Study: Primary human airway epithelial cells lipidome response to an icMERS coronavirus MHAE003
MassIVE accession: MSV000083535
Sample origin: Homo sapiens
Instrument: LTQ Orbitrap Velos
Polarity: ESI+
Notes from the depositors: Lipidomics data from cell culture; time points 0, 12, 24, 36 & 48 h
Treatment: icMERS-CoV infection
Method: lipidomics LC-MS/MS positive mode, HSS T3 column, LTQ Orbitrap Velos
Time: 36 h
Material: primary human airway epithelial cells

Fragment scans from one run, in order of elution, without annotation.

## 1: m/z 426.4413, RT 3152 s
mz           Intensity
=========================
300.3256     7
327.3803     6
366.3726     12
396.4196     12
398.4368     8
408.4195     100

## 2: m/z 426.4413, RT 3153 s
mz           Intensity
=========================
95.1211      4
157.1855     6
188.2411     6
301.3106     6
345.6623     5
368.3889     4
371.3578     5
379.3326     5
384.4201     14
390.4468     12
392.7961     5
394.6511     10
397.6670     5
409.4454     100
410.4774     6

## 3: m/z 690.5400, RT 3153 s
mz           Intensity
=========================
184.1792     100
185.1065     8
549.7215     12
672.8354     4

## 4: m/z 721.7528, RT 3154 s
mz           Intensity
=========================
184.0729     100
185.0765     22
186.0774     11

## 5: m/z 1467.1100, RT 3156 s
mz           Intensity
=========================
732.9102     60
733.8596     100
734.7933     65
735.7603     9
746.8244     7
747.8149     14
748.8370     11
916.9268     6
917.9238     5
1407.4657    4

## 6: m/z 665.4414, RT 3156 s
mz           Intensity
=========================
92.0428      4
109.0409     5
184.0728     100
185.0767     13
221.9626     5
230.1024     5
230.9274     5
257.9682     5
332.3627     5
352.3931     26
353.3902     5
412.3483     5
433.7639     5
444.9223     5
496.2660     9
497.2721     14
525.6420     5

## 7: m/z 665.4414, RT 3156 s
mz           Intensity
=========================
184.1402     47
185.2271     5
420.6565     4
477.6777     4
522.7984     7
523.7441     6
524.8737     13
548.5970     5
552.7740     6
553.5881     12
577.8027     7
589.9122     6
591.7754     4
602.6070     6
605.1592     8
605.8760     8
607.8191     19
608.7509     40
609.6377     100
610.7111     8
618.8058     6
619.9240     7
622.7455     6
628.9324     6
629.7812     7
630.8198     6
646.7900     58
647.8317     96
648.8214     15

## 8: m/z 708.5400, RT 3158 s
mz           Intensity
=========================
184.0730     100
185.0767     26
186.0774     11

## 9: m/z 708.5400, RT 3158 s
mz           Intensity
=========================
184.1853     100
185.1708     24
186.1279     7

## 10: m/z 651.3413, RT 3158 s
mz           Intensity
=========================
277.3303     8
322.1447     45
593.6501     4
594.5695     14
595.6282     18
632.8854     14
633.8929     30
634.5074     100

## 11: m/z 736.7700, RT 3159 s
mz           Intensity
=========================
184.0731     100
185.0766     41
186.0774     46
187.0809     10

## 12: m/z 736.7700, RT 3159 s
mz           Intensity
=========================
184.0913     100
185.0833     53
186.0864     57
187.0954     12
595.7671     12
693.7308     4
